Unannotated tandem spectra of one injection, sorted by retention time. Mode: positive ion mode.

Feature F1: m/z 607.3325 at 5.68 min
133.0156, 125
173.0474, 114
183.1494, 145
193.1241, 118
211.1063, 106
213.0830, 103
229.0771, 118
231.0731, 141
232.0954, 163
237.1069, 106
247.0858, 122
249.1102, 118
269.2175, 137
271.0865, 125
289.1321, 114
291.1950, 103
305.1229, 106
307.1410, 106
312.1740, 114
329.1581, 129
347.1750, 160
348.1324, 118
348.2959, 103
354.9654, 129
387.2077, 106
418.4724, 99
445.2578, 186
463.2665, 106
472.1860, 110
503.2814, 266
538.0848, 103
538.7364, 110
561.3351, 1000
561.4445, 182
562.3359, 559
607.3408, 236

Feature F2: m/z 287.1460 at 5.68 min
93.0690, 103
99.0804, 207
112.9823, 224
113.0592, 1000
130.9611, 198
135.1139, 172
153.0700, 95
182.9015, 52
187.0032, 224
205.1336, 224
207.0324, 233
209.0742, 198
231.9316, 224
240.2303, 172
241.2296, 276
247.0588, 172
250.2683, 112
251.1701, 216
251.2017, 241
263.0837, 164
267.0718, 121
268.0294, 103

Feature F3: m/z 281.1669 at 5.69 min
81.0700, 52
107.0384, 43
107.0573, 49
112.9888, 81
125.0494, 43
131.0000, 51
133.0227, 45
147.1149, 51
154.0763, 42
173.0801, 42
174.0905, 73
179.1692, 42
191.0585, 45
191.0955, 46
193.0579, 43
195.0803, 51
202.0989, 51
203.1106, 141
205.0711, 49
213.0845, 40
229.0765, 45
231.0912, 60
232.1327, 112
235.1456, 43
247.0850, 70
250.1047, 40
260.1470, 100
260.9178, 51
267.1078, 58
281.1704, 1000

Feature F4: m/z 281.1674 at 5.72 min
95.0911, 191
97.1019, 313
113.0594, 214
125.1381, 198
154.0741, 328
163.0252, 221
183.0950, 145
184.1745, 206
191.0646, 168
193.0628, 183
197.1099, 153
203.1111, 473
205.1189, 221
211.0740, 160
213.0809, 214
224.2021, 114
231.0838, 351
235.1143, 153
247.0802, 160
249.1160, 122
250.1039, 168
253.0921, 229
257.1030, 145
260.0716, 114
260.1493, 237
261.1486, 252
263.1154, 191
265.2226, 168
272.1461, 114
274.1670, 183
275.1439, 229
279.1527, 176
279.1887, 153
281.1680, 1000

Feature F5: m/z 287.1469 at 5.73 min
105.0305, 134
113.0596, 1000
114.0600, 234
133.0659, 182
161.1389, 177
204.0308, 110
207.1145, 120
211.1695, 72
212.1198, 29
217.1173, 100
232.1738, 100
239.0360, 148
241.2302, 120
246.9926, 153
253.2030, 110
257.0423, 163
267.0712, 29
268.2604, 77
268.2963, 77
278.1648, 124
285.2880, 105

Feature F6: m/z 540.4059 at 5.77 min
76.0781, 224
99.0801, 173
101.0950, 391
115.1104, 192
117.0918, 244
118.0955, 199
173.1531, 372
174.1543, 205
175.1325, 493
186.1198, 212
206.8077, 321
211.0998, 186
233.1741, 462
251.2007, 186
269.2060, 327
272.1982, 186
273.2065, 391
275.1468, 205
316.3174, 199
350.2597, 179
369.1965, 179
395.1642, 179
407.2881, 205
416.6966, 179
425.2936, 186
485.9755, 179
507.1420, 192
521.4265, 205
523.3239, 192
523.3862, 1000
524.3948, 276
528.7598, 199
530.1849, 231
533.7401, 212
537.3493, 199
540.4113, 449

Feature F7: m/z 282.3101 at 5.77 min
97.1017, 160
145.0155, 65
158.0793, 160
174.1000, 240
180.0437, 155
215.0532, 150
223.1534, 110
231.1307, 155
237.1796, 115
238.1098, 130
240.2195, 130
242.1525, 65
258.1287, 140
263.0860, 110
263.1926, 130
266.2838, 110
278.8490, 75
280.2975, 135
282.3115, 1000

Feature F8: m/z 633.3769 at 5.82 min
105.0695, 343
107.0857, 478
115.0749, 358
125.0716, 552
221.1300, 507
241.1195, 418
269.1980, 358
276.2059, 373
279.0164, 492
308.0884, 403
309.1302, 478
319.2231, 373
335.2035, 373
342.8908, 373
348.3294, 403
351.2159, 433
365.1168, 433
365.2329, 433
366.1355, 448
379.2449, 418
393.1573, 358
402.1800, 388
409.2276, 388
417.1699, 492
426.1705, 373
443.3355, 478
509.9778, 478
545.3062, 448
571.2168, 418
588.3737, 478
597.3004, 403
597.4854, 597
630.3499, 448
631.3495, 418
631.4203, 388
633.3787, 1000

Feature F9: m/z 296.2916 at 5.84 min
91.0570, 780
97.1002, 585
107.0714, 415
127.0752, 756
137.1308, 731
161.1319, 610
168.1122, 1000
192.1072, 561
198.9012, 536
208.0908, 244
214.9725, 731
222.1144, 707
224.2350, 829
230.1127, 780
231.0162, 585
257.0975, 756
267.0545, 634
277.2166, 585
290.2038, 634
293.0708, 390
294.3199, 658

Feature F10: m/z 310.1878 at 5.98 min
171.0367, 28
173.0489, 30
174.0922, 49
176.0844, 30
189.0384, 24
191.0554, 87
191.1554, 30
194.1101, 63
203.1106, 302
204.1185, 65
205.1074, 35
209.0752, 30
210.0724, 32
213.0790, 37
223.1268, 29
231.0891, 87
232.1290, 72
245.0995, 24
247.0832, 23
249.1014, 103
251.1316, 25
259.1474, 32
262.1568, 24
269.9231, 32
271.1136, 23
271.1199, 42
275.1371, 23
281.1746, 67
289.1335, 113
289.1627, 39
291.1670, 27
293.2436, 27
307.0014, 28
307.1413, 70
308.3286, 50
310.1904, 1000

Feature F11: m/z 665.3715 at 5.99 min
171.0315, 165
173.0462, 185
191.0591, 157
197.0791, 120
231.0918, 277
232.0887, 116
237.1281, 104
247.0895, 133
249.0923, 112
260.1679, 129
264.1144, 120
267.1296, 104
285.1598, 133
288.1269, 137
289.1080, 129
289.1363, 398
295.0367, 157
307.1410, 161
311.2556, 104
331.2525, 137
333.0564, 112
341.1662, 116
405.2172, 221
451.2185, 129
477.2701, 108
481.0496, 116
503.2754, 149
507.3354, 201
518.9924, 112
561.3331, 181
588.7827, 112
619.3741, 1000
620.3813, 470
638.3784, 108
649.4453, 125
665.3781, 157

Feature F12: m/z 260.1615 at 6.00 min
113.0559, 31
139.1098, 39
145.0728, 52
155.0342, 37
171.0338, 42
173.0455, 42
174.0889, 97
177.0684, 43
179.0242, 22
179.0775, 39
183.0999, 51
191.0576, 60
202.1062, 73
203.0614, 48
203.1093, 219
209.0683, 58
229.0779, 93
231.0903, 22
231.1478, 43
232.1306, 34
235.1014, 43
249.0975, 84
260.1640, 1000

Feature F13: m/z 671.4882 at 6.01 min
101.1001, 80
102.0992, 91
117.0906, 161
131.1059, 1000
132.1076, 83
135.1017, 78
145.1016, 109
149.1281, 78
175.1312, 93
176.1369, 86
189.1472, 827
190.1517, 78
207.1559, 171
213.1676, 88
233.1720, 244
247.1879, 290
252.1799, 101
265.1959, 83
283.2187, 101
291.2086, 101
293.0997, 80
309.2296, 91
328.3260, 122
349.2611, 86
351.2290, 88
385.2350, 80
387.1761, 80
407.3102, 83
425.3141, 88
603.4011, 106
604.4081, 184
605.4333, 96
623.3459, 96
653.9022, 78
669.4360, 153
671.4915, 311

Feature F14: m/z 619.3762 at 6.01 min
167.1417, 175
172.1163, 113
217.1226, 124
231.1759, 139
244.1520, 124
269.9388, 191
275.1332, 150
287.1164, 129
289.9375, 129
293.0554, 124
297.0886, 160
307.1856, 124
313.2184, 129
321.0702, 124
339.2113, 134
365.1359, 134
366.1505, 144
375.7143, 129
384.9302, 119
405.2469, 139
408.1828, 124
408.2431, 139
411.2948, 155
429.2036, 129
467.2504, 155
477.9915, 134
483.2874, 160
500.3654, 144
513.2229, 129
530.6429, 160
540.0056, 113
583.0450, 113
599.2750, 124
617.1877, 165
617.4387, 124
619.3791, 1000

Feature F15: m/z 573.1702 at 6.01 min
163.1113, 93
180.0863, 78
187.0554, 81
229.1305, 59
233.0813, 193
234.1527, 81
260.1705, 97
263.0372, 81
275.1861, 65
290.1308, 97
306.8611, 62
310.1771, 65
310.6892, 93
323.8703, 118
347.1764, 109
347.2691, 62
363.0725, 62
369.1999, 81
373.2132, 87
381.1029, 69
382.0935, 97
387.2193, 81
423.2790, 59
437.2158, 81
451.1287, 72
480.9262, 75
489.1057, 78
495.2202, 84
516.2908, 69
523.2600, 75
539.3486, 62
546.2525, 81
557.0243, 97
559.3015, 109
571.1234, 75
573.1744, 1000

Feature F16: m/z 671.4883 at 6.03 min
102.1121, 55
117.0905, 103
131.1073, 1000
132.1114, 158
147.0999, 55
171.1046, 58
175.1320, 271
176.1347, 73
177.1113, 62
189.1475, 366
190.1551, 145
205.1447, 73
207.1592, 160
207.1833, 55
233.1740, 171
247.1616, 53
247.1928, 201
251.1790, 58
280.2956, 58
291.2219, 57
305.2345, 60
310.3101, 60
311.3133, 115
327.1804, 57
328.2836, 67
328.3181, 118
363.2746, 58
430.7368, 55
491.7002, 68
517.2670, 53
604.4139, 62
621.4453, 52
669.4406, 70
669.5077, 53
669.9751, 53
671.4888, 186

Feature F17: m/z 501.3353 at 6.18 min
97.0666, 52
116.1173, 52
147.0709, 62
193.1209, 50
209.0277, 41
209.1227, 62
211.1175, 35
233.0728, 54
245.1401, 54
249.1443, 72
253.0415, 46
313.2404, 60
323.6777, 46
339.2380, 56
349.2063, 50
357.2231, 46
358.1685, 37
365.1369, 39
383.3427, 54
394.2549, 83
423.2843, 43
425.2163, 41
437.3044, 52
444.2323, 54
464.3033, 41
467.3163, 43
471.2508, 48
479.1779, 41
481.3775, 62
482.2823, 39
483.3326, 41
490.7600, 70
499.1380, 46
499.2003, 41
499.3471, 54
501.3404, 1000

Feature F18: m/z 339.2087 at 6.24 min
101.0161, 31
113.0645, 30
137.0976, 24
145.0658, 27
171.0314, 31
172.0773, 34
173.0467, 59
174.0458, 33
174.0911, 64
177.0077, 29
177.0713, 27
184.0230, 25
187.0653, 27
191.0574, 44
202.1036, 36
203.0560, 25
203.1104, 305
204.1138, 63
209.0706, 30
223.0553, 28
229.0778, 34
231.0581, 32
232.1332, 49
233.1375, 27
247.0829, 54
249.0994, 83
261.1506, 63
269.1088, 44
289.1301, 113
290.1754, 57
296.2961, 60
307.1424, 88
308.1413, 51
316.1249, 32
329.1642, 27
339.2111, 1000

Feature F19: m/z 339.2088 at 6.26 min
97.0667, 29
115.0747, 43
145.0723, 46
173.0458, 49
173.0797, 32
174.0900, 122
183.0737, 40
191.0583, 47
203.0877, 32
203.1129, 210
205.1048, 43
213.0811, 29
231.0907, 64
231.1404, 30
232.1296, 63
233.1369, 32
247.0708, 33
247.0810, 30
247.0905, 38
249.1027, 116
267.1091, 54
287.1174, 39
289.1308, 55
293.1621, 33
296.2930, 57
307.1411, 56
310.1865, 38
311.1409, 47
311.6918, 30
312.1877, 40
316.1441, 44
318.1832, 32
324.3251, 65
329.1675, 37
337.1072, 67
339.2127, 1000

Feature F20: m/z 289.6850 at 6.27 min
85.0277, 70
113.0584, 146
129.0219, 70
154.0767, 70
159.0527, 78
171.0344, 86
171.0708, 83
173.0334, 76
173.0473, 68
173.0824, 68
174.0911, 615
179.0009, 70
189.0743, 70
191.0562, 190
193.1114, 104
202.1013, 83
203.0536, 68
203.1106, 771
205.0719, 70
207.0654, 96
209.0723, 161
213.1655, 76
229.0737, 180
231.0895, 320
232.1376, 96
247.0898, 78
249.1033, 310
260.1682, 65
262.1056, 68
263.1221, 78
272.1233, 76
282.1583, 70
287.1241, 96
289.6871, 1000

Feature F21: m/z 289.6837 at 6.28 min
113.0350, 99
115.0040, 117
134.0486, 95
145.0685, 99
152.0832, 106
154.0716, 103
165.0811, 99
171.0316, 95
172.0306, 103
173.0504, 157
174.0886, 579
175.0475, 92
183.0978, 128
191.0601, 121
203.1124, 930
204.1162, 99
205.1075, 110
207.0515, 183
209.0657, 146
211.0972, 95
221.0673, 103
223.0817, 179
229.0777, 172
231.0312, 103
231.0890, 278
232.1337, 172
236.1139, 88
249.1010, 308
249.1726, 99
253.0922, 88
261.1712, 99
267.1121, 132
281.1454, 132
289.6865, 1000

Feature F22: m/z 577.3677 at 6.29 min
157.1121, 40
171.1150, 51
211.1030, 23
215.1733, 34
235.1174, 31
259.1636, 26
283.1760, 51
289.1353, 27
298.1733, 42
301.1112, 21
301.1423, 57
303.1475, 21
307.2144, 33
308.2625, 28
309.2738, 21
315.1891, 27
348.1837, 30
357.2345, 26
358.1987, 21
365.1421, 47
369.1244, 30
389.1430, 37
389.2844, 32
419.2623, 26
421.2055, 40
424.1739, 31
433.2494, 30
456.3349, 28
466.2364, 23
517.3472, 36
526.2313, 26
540.4191, 23
558.3945, 27
575.2731, 25
575.3737, 110
577.3722, 1000

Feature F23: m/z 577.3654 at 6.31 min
166.0906, 30
173.0951, 29
177.1138, 36
181.0740, 31
191.0506, 42
221.0315, 30
227.1246, 42
262.1437, 42
296.2281, 42
301.1425, 134
309.1964, 36
331.1798, 41
335.1856, 32
337.0988, 36
338.2223, 27
383.2018, 35
413.1027, 30
417.2701, 31
423.0830, 32
455.3309, 44
456.3358, 35
474.0297, 33
495.3982, 31
517.1924, 32
526.2489, 32
550.8055, 43
557.8672, 27
558.3890, 31
561.3954, 41
568.5525, 30
569.2555, 29
574.1765, 27
574.5084, 41
575.2810, 165
575.3853, 87
577.3702, 1000

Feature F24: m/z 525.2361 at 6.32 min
117.0903, 68
143.0866, 70
156.9796, 61
162.1033, 61
220.0939, 70
223.1386, 87
225.1502, 87
233.0701, 98
243.1638, 163
244.1691, 70
261.1714, 129
287.1904, 146
289.1484, 61
291.2144, 61
305.2039, 70
313.1998, 94
318.2685, 76
331.2139, 107
332.2192, 126
341.2910, 68
354.2966, 70
357.2265, 96
367.7096, 63
375.2393, 163
389.8617, 68
391.2628, 72
393.3257, 65
401.2604, 107
402.2695, 61
419.2670, 126
419.3555, 61
445.2877, 220
446.2151, 72
446.2910, 91
517.4235, 70
525.2394, 1000

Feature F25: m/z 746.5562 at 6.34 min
96.8783, 180
117.0936, 155
131.1077, 521
143.1082, 217
159.0827, 155
173.1162, 165
175.1265, 124
179.1419, 160
189.1495, 170
217.0909, 129
227.1038, 155
233.1740, 134
235.2364, 134
245.1369, 160
284.3265, 150
291.2059, 232
293.1379, 139
305.2488, 160
319.2644, 134
323.1619, 134
324.3767, 119
337.1321, 124
407.2067, 119
424.2968, 124
527.2504, 180
533.2761, 139
570.2780, 139
581.2974, 155
581.4367, 124
613.2894, 139
663.4941, 124
699.4275, 144
729.5455, 294
730.5481, 165
744.9229, 180
746.5610, 1000

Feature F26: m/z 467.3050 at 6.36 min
81.0320, 23
89.0422, 24
99.0443, 23
102.1019, 26
115.1097, 25
117.0912, 109
157.1044, 27
175.0157, 33
175.1349, 85
186.1199, 42
209.0851, 24
223.1505, 23
227.1967, 29
253.2154, 23
283.1789, 23
298.9317, 23
332.2021, 27
353.1693, 23
372.9561, 25
385.2939, 50
386.2949, 71
387.2982, 31
388.9264, 25
389.2485, 41
427.3004, 23
451.2859, 29
451.3544, 28
464.4272, 23
464.8099, 23
464.8406, 23
464.9810, 33
465.3051, 79
467.3081, 1000

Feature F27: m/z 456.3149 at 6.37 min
81.0342, 269
82.0354, 129
99.0771, 137
109.0978, 120
117.0906, 1000
123.1189, 137
135.1095, 153
148.1135, 133
157.1069, 209
164.1509, 145
165.1244, 120
173.1213, 145
175.1343, 422
177.1747, 133
186.1219, 129
233.1740, 249
234.1805, 116
244.1586, 120
257.0453, 125
273.1553, 133
291.2154, 313
292.2221, 189
313.1980, 137
331.2040, 157
332.2099, 120
349.2580, 116
359.2190, 116
377.1732, 157
377.3069, 133
389.2487, 265
406.2504, 120
416.3675, 149
429.2786, 233
439.3469, 153
456.3115, 125

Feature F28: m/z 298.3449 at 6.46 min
83.0868, 69
91.0567, 98
93.0725, 78
95.0678, 71
109.0957, 54
173.1292, 83
179.1791, 76
184.1743, 59
195.1685, 54
212.1863, 59
216.1030, 25
233.2216, 42
234.0770, 47
243.2074, 61
245.8794, 56
251.2325, 64
268.0025, 49
268.8443, 49
281.1385, 44
298.3455, 1000

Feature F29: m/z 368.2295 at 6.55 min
86.0961, 47
121.0726, 50
155.0868, 51
157.1271, 48
165.0837, 60
173.0484, 125
173.0770, 45
174.0891, 104
191.0616, 45
202.1011, 48
203.1118, 224
204.1077, 69
213.0723, 70
214.1230, 56
231.0899, 51
232.1316, 113
233.1380, 65
249.1036, 48
261.1561, 180
267.1094, 91
289.1320, 136
307.1463, 116
318.1695, 63
324.2880, 79
324.3253, 661
325.2885, 44
325.3297, 139
329.1870, 45
339.7114, 81
347.1720, 82
347.6600, 45
347.7008, 44
349.1851, 48
354.8559, 54
360.7474, 59
368.2339, 1000

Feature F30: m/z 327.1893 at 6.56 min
165.0172, 743
181.0850, 686
184.2016, 714
191.0014, 686
192.0018, 714
203.0251, 972
205.0077, 829
207.0115, 772
209.0191, 829
209.0479, 915
247.0577, 829
249.0620, 628
250.0379, 628
261.1455, 772
270.3062, 829
283.9943, 686
289.1026, 743
291.0857, 915
300.2523, 772
304.1075, 686
306.0995, 772
306.1961, 686
307.1063, 1000
309.2318, 714
310.1325, 886

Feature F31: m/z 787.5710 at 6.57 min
101.0978, 114
115.0724, 66
115.1155, 70
117.0720, 77
117.0922, 114
131.1062, 1000
132.1111, 123
149.1185, 103
173.1564, 149
175.1315, 118
176.1398, 75
189.1477, 480
189.2246, 90
190.1351, 79
191.1112, 68
207.1608, 151
233.1771, 145
247.0424, 61
247.1886, 211
248.1969, 116
249.0497, 68
257.2497, 64
265.1893, 118
303.1160, 66
305.2336, 134
318.2082, 61
363.2757, 118
407.2852, 68
446.1226, 64
461.2782, 68
491.1831, 64
619.4429, 114
635.3876, 66
719.4914, 70
720.4950, 75
755.3610, 72

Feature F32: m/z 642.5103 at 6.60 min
116.1129, 122
117.0878, 206
133.0818, 112
134.0922, 108
137.1302, 94
157.1318, 108
173.1522, 390
174.1557, 98
175.1263, 118
179.0614, 118
197.0733, 132
231.1035, 112
231.1915, 199
232.1886, 171
237.1054, 105
249.0527, 101
310.2933, 115
318.2132, 157
318.7020, 112
326.1973, 91
327.2087, 115
327.6917, 118
343.0592, 94
348.2203, 108
360.8678, 94
374.1183, 108
461.2780, 101
517.3463, 108
561.4007, 125
562.3865, 98
583.4161, 118
584.4389, 101
597.4575, 209
623.3670, 115
638.4129, 112
642.5169, 1000

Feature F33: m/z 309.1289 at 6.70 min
121.1101, 27
123.0795, 25
156.0209, 50
226.1030, 26
238.0000, 25
247.1589, 28
258.8595, 39
267.2018, 22
267.8989, 28
269.1455, 35
270.0611, 23
270.9946, 16
273.1857, 20
273.2515, 9
276.8747, 34
278.6936, 24
286.9793, 49
293.2340, 16
298.6985, 19
306.1930, 17
307.1625, 20
307.2393, 21
307.2847, 20
309.1314, 1000

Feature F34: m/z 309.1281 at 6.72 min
117.0897, 25
151.1103, 16
154.0177, 23
178.0859, 22
201.8612, 26
225.1252, 27
227.1917, 41
231.1410, 30
237.2207, 31
254.8735, 23
258.1747, 27
272.8801, 22
288.0198, 32
290.2785, 41
291.1697, 32
294.2038, 21
306.8281, 18
307.2957, 23
309.1317, 1000

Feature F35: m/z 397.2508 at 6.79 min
99.0820, 109
107.0832, 55
133.0840, 59
154.0788, 55
157.1227, 67
159.1309, 66
173.0457, 130
174.0913, 126
175.1289, 60
191.0573, 178
202.1072, 59
203.1115, 250
204.1128, 66
206.1352, 55
215.1631, 105
217.0748, 64
230.0813, 57
231.0892, 133
232.1323, 119
249.0992, 126
250.1035, 86
261.1512, 102
287.1209, 64
289.1324, 73
290.6878, 55
295.1938, 76
307.1386, 111
308.1503, 79
329.1626, 102
340.2212, 69
347.1716, 190
351.1660, 62
368.7413, 62
377.2294, 62
397.2525, 1000

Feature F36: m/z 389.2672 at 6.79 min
81.0289, 231
99.0794, 269
101.0945, 124
115.0737, 237
116.0764, 156
117.0928, 1000
135.0997, 95
152.1272, 90
157.1229, 783
158.1242, 176
159.1126, 92
159.1503, 98
175.1334, 353
176.1341, 84
177.1243, 98
209.1109, 95
215.1638, 153
216.1410, 101
216.1634, 118
233.1730, 465
234.1766, 153
251.1755, 84
291.2185, 165
292.0169, 87
292.2222, 110
295.1938, 121
310.2301, 92
313.2107, 95
331.2466, 116
349.2533, 179
350.2709, 81
353.2327, 162
371.2336, 173
387.2729, 92

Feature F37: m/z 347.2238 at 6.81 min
135.1133, 23
163.1495, 25
173.0457, 41
174.0891, 65
175.0944, 26
176.0855, 25
188.0646, 26
189.0875, 22
191.0582, 83
191.1853, 19
193.1122, 20
203.1098, 247
209.0708, 23
222.1375, 22
223.0758, 24
224.0853, 20
231.0858, 40
231.9730, 24
232.1324, 121
237.2224, 23
245.1039, 23
247.0827, 32
249.0981, 64
260.1642, 51
261.1540, 44
271.1299, 20
287.1114, 22
288.1195, 20
289.1338, 148
307.1430, 84
318.1979, 62
319.1996, 21
327.7454, 22
329.1678, 43
347.2271, 1000

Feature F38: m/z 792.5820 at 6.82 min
87.0473, 72
99.0828, 124
101.0965, 158
115.0733, 156
115.1113, 350
117.0899, 740
118.0938, 100
135.1011, 66
153.1136, 45
173.1209, 67
173.1533, 1000
173.1997, 43
174.1581, 220
175.1317, 770
176.1378, 80
177.1400, 80
231.1923, 252
232.1956, 68
233.1743, 312
235.1809, 58
251.1847, 53
289.2365, 46
291.2135, 362
347.2491, 45
349.2561, 166
367.2600, 58
407.3007, 50
465.3398, 149
466.3557, 54
481.3545, 43
581.4114, 78
641.4843, 47
677.4757, 72
693.4400, 45
773.6904, 45
788.4727, 46

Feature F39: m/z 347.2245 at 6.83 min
115.1155, 26
123.0792, 33
155.0743, 25
158.8090, 24
168.1813, 28
173.0456, 30
174.0502, 23
174.0917, 146
178.0454, 32
185.0538, 24
191.0621, 63
201.1113, 32
203.0572, 24
203.1102, 94
213.0773, 42
231.0882, 62
232.1327, 104
233.1366, 30
247.0829, 49
249.0990, 71
261.1587, 26
263.1147, 25
267.1297, 24
289.1330, 36
293.0833, 27
294.1002, 24
295.1291, 27
307.1419, 85
308.1644, 58
318.0024, 33
318.2112, 30
318.7095, 49
319.7021, 24
321.1653, 24
329.1680, 28
347.2269, 1000

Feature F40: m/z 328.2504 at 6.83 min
100.0976, 200
115.1080, 67
117.0899, 1000
118.0923, 178
118.1151, 170
118.9824, 81
133.0888, 200
142.8129, 148
173.1574, 370
173.9241, 237
175.1107, 222
175.1323, 963
175.2187, 156
176.0395, 96
176.1335, 230
194.8655, 96
219.1998, 207
233.1420, 178
233.1730, 355
234.1777, 230
238.2207, 148
246.1513, 230
251.1505, 170
251.1789, 178
256.2989, 119
288.3230, 185
291.1976, 193
291.2298, 170
306.8653, 178
309.2246, 304
324.2654, 200
325.2416, 185

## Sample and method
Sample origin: Homo sapiens
MS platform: maXis
Clinical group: healthy
Time: Week 4
Method: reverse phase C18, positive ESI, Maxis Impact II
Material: skin swab, armpit
Data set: Lululemon clothes study
Repository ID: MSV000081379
